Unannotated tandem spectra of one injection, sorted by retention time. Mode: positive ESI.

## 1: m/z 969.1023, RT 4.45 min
TALL: 196.962 325.112. MEDIUM: 163.059 261.041 294.937 487.167 488.178 649.221 650.220 811.275. SHORT: 98.983 325.073 326.113 327.113 812.281 812.339.

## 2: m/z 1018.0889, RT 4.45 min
TALL: 196.960 261.038 325.109 487.161. MEDIUM: 98.983 294.933 430.865 528.838 585.143 626.798 649.212 675.169 676.164 811.270 812.272 973.302. SHORT: 145.045 163.050 432.164 441.095 448.883 488.172 526.121 556.250 650.198 666.176 675.689 724.661.

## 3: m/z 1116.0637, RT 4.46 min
TALL: 196.959 261.032 294.935 325.107 430.860. MEDIUM: 98.986 291.062 311.960 359.011 392.905 424.078 487.166 488.161 528.845 626.835 649.220 675.150 675.181 675.685 676.182 724.161 724.659 811.268 973.343. SHORT: 414.903 626.792 676.152 721.885.

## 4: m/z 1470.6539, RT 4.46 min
TALL: 196.960 294.937 392.912 490.895 588.868 686.849. MEDIUM: 98.981 784.828 882.801. SHORT: 296.941 343.050 590.883 688.850 773.160 980.778 1078.736 1176.735.

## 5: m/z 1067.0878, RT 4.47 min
TALL: 196.960 294.936. MEDIUM: 98.986 261.037 325.117 487.162 649.218 650.229 675.174 675.677 811.281 973.331. SHORT: 128.039 193.063 196.827 279.042 326.115 359.012 423.089 476.714 481.175 576.966 585.163 594.662 676.200 724.157 724.640 974.308.

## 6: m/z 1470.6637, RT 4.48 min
TALL: 196.961 294.936 392.916 490.890 588.868. MEDIUM: 686.849 784.817 882.785 980.766. SHORT: 251.015 294.984 394.910 492.893 724.145 1078.780 1176.724.

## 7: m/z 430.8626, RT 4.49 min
TALL: 252.917 270.930. MEDIUM: 127.084 155.078 159.111 190.964 199.118 226.114 234.911 271.942 283.141 288.942 314.102. SHORT: 136.933 149.065 160.119 169.069 179.077 181.064 182.070 187.111 201.010 204.075 208.980 238.130 240.109 257.135 316.145.

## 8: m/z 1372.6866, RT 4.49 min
TALL: 196.960 294.938 392.912 490.889 588.866. MEDIUM: 686.838 882.803. SHORT: 98.986 676.165 784.825 980.776.

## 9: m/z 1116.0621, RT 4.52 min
TALL: 196.962 261.041 294.937. MEDIUM: 98.982 201.083 325.112 326.116 332.891 392.918 430.862 487.155 488.169 528.836 594.156 626.809 649.199 666.165 675.183 675.674 724.160 811.254 973.336. SHORT: 427.184 451.146 617.199 617.652 676.188 812.275.

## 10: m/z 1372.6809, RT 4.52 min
TALL: 196.960 294.938 392.913 490.891 588.866. MEDIUM: 98.985 487.157 686.845 784.828. SHORT: 394.927 446.981 492.901 590.882 882.800.

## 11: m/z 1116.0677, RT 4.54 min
TALL: 196.960. MEDIUM: 261.039 294.938 325.114 392.911 430.862 487.167 528.840 594.140 649.217 675.175 724.166 724.661 773.141 811.273 812.245 973.322. SHORT: 131.148 350.891 385.130 423.089 585.636 626.818 650.232 666.670 675.687 748.193 909.242.

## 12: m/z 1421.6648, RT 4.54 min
TALL: 196.962 294.938 392.913 490.890 588.867 784.824. MEDIUM: 348.994 441.030 686.848 882.806 1078.768. SHORT: 98.983 189.129 251.027 292.168 315.062 375.011 399.109 444.038 446.974 491.883 590.887 636.111 651.217 724.187 784.624 786.838 980.762.

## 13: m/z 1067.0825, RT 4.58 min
TALL: 196.961 261.037 325.112. MEDIUM: 98.985 279.046 294.935 392.917 487.158 649.226 675.188 724.167 811.281 973.308. SHORT: 197.081 288.199 293.179 326.122 359.014 381.685 487.230 536.141 594.165 594.667 628.770 643.119 812.277 974.289 975.322.

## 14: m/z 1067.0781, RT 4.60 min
TALL: 196.963 294.939 487.164. MEDIUM: 98.985 261.036 262.042 325.116 423.093 487.117 594.145 649.201 650.222 675.165 724.176 811.282 812.274. SHORT: 163.061 222.276 289.112 326.116 392.909 442.107 487.361 576.938 585.139 676.206 725.173 973.341.

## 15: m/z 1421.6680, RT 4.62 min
TALL: 196.960 294.941 392.916 490.892 588.867 686.842. MEDIUM: 261.035 292.163 359.024 641.769 784.817 882.811 1078.742. SHORT: 185.101 423.082 442.965 444.030 487.179 540.954 556.144 570.969 637.672 766.214 784.164 786.829 979.125 980.767 1176.804.

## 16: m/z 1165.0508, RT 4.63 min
TALL: 196.960 294.937. MEDIUM: 98.982 163.062 187.997 261.033 325.107 381.045 392.895 392.922 441.100 487.164 585.143 626.190 649.210 649.242 666.187 675.172 675.686 724.175 725.160 773.148 811.274 974.345. SHORT: 531.748 594.131 724.656 912.301.

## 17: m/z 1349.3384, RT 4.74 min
TALL: 325.112. MEDIUM: 289.091 487.165 488.178. SHORT: 196.963 247.022 294.941 326.110 359.008 442.969 489.172 521.061 540.956 649.227 650.217 811.284.

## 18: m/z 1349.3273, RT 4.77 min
TALL: 325.110 487.166 649.225. MEDIUM: 145.048 163.055 196.960 294.932 392.926 488.173 507.929 650.208 652.948 811.279 812.275. SHORT: 153.049 261.034 271.093 327.120 346.053 359.010 376.045 381.043 451.143 490.895 554.975 608.487 613.201 690.876.

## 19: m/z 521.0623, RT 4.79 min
TALL: 164.994 227.068. MEDIUM: 98.985 109.031 127.039 179.044 207.007 213.017 226.017 228.070. SHORT: 128.050 142.051 164.966 181.070 208.050 243.026 258.112 261.040 324.840 325.034.

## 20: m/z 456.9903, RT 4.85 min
TALL: 98.984 127.039 189.085 207.005 225.016 243.024. MEDIUM: 109.029 127.086 128.042 140.989 156.081 171.074 172.073 187.107 190.086 208.016 215.103 261.040 263.085 283.047 286.140 287.153 309.158 324.082. SHORT: 97.028 114.104 124.040 157.119.

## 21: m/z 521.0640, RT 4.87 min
TALL: 98.983 109.029 127.038 164.994 207.003 213.015 225.013 227.067. MEDIUM: 116.994 145.053 179.041 228.069 243.024 259.129. SHORT: 99.043 113.035 115.040 121.077 128.040 155.113 167.015 171.006 208.001 214.018 231.022 261.004 261.044 326.059.

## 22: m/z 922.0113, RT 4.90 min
TALL: 325.116 922.012. MEDIUM: 163.060 261.040 430.857 487.159. SHORT: 145.053 164.063 196.964 214.966 234.010 244.028 247.113 283.016 292.175 333.957 350.901 366.995 404.028 404.265 435.202 441.198 445.828 448.878 449.879 596.193 677.183 886.818.

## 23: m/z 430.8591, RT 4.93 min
TALL: 252.921 270.927. MEDIUM: 155.081 185.088. SHORT: 129.108 154.942 154.995 162.051 187.113 190.969 209.925 218.087 220.096 229.007 233.122 234.906 236.923 247.121 251.152 258.138 271.939 288.967 291.885 303.105 344.222 414.153.

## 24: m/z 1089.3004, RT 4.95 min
TALL: 163.059 325.111. MEDIUM: 145.047 326.123 487.164. SHORT: 98.984 127.037 261.036 327.112 402.961.

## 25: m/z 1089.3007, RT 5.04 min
TALL: 325.113. MEDIUM: 145.049 163.060 326.111 487.167. SHORT: 289.092 313.032 488.165 650.207.

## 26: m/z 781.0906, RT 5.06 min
TALL: 98.984 243.026. MEDIUM: 109.032 127.039 145.054 163.061 207.004 225.014 228.169 244.034 261.038 503.044. SHORT: 140.993 179.010 226.015 227.008 227.064 241.082 261.104 262.040 283.022 318.995 352.917 371.711 401.178 438.130 447.171 467.032.

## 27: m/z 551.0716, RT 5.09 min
TALL: 98.984 139.038 191.012 219.007 237.015. MEDIUM: 109.026 111.045 127.036 140.993 157.049 171.074 207.005 220.008 225.016 243.022 273.036 274.094. SHORT: 97.030 140.039 219.156 228.131 239.084 253.103 254.078 255.046 256.031 263.959 448.172.

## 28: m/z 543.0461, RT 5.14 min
TALL: 283.018. MEDIUM: 152.055 167.031 187.105 244.130 246.997 265.007. SHORT: 120.979 141.094 166.080 167.088 182.980 186.123 191.099 192.990 203.047 235.125 254.158 269.064 276.934 282.985 284.020 285.082 309.894 348.028 355.198 382.944 399.090.

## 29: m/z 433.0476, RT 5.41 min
TALL: 98.984 109.028 127.037 173.021 243.027. MEDIUM: 127.066 128.042 151.045 156.082 178.075 185.094 225.012 241.929 244.022 253.122 400.171. SHORT: 111.045 116.994 184.094 196.948 206.058 206.999 216.097 238.020 247.005 262.089 309.934 402.271.

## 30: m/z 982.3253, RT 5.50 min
TALL: 325.113. MEDIUM: 145.049 163.059 326.116 487.165. SHORT: 243.026 273.035 477.248 488.173 649.211 811.274.

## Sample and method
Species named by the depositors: Colostethus panamansis
MS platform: maXis
Study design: Bacterial isolates cultured from the skin of Panamanian rocket frogs were extracted and profiled by LC-MS/MS to map metabolites onto a 3D frog model. Isolates come from dorsal and ventral body regions of four frogs. Controls include an R2A medium blank and pure compounds.
Medium: R2A broth
Setting: ventral skin
Extract: ethyl acetate
Dataset: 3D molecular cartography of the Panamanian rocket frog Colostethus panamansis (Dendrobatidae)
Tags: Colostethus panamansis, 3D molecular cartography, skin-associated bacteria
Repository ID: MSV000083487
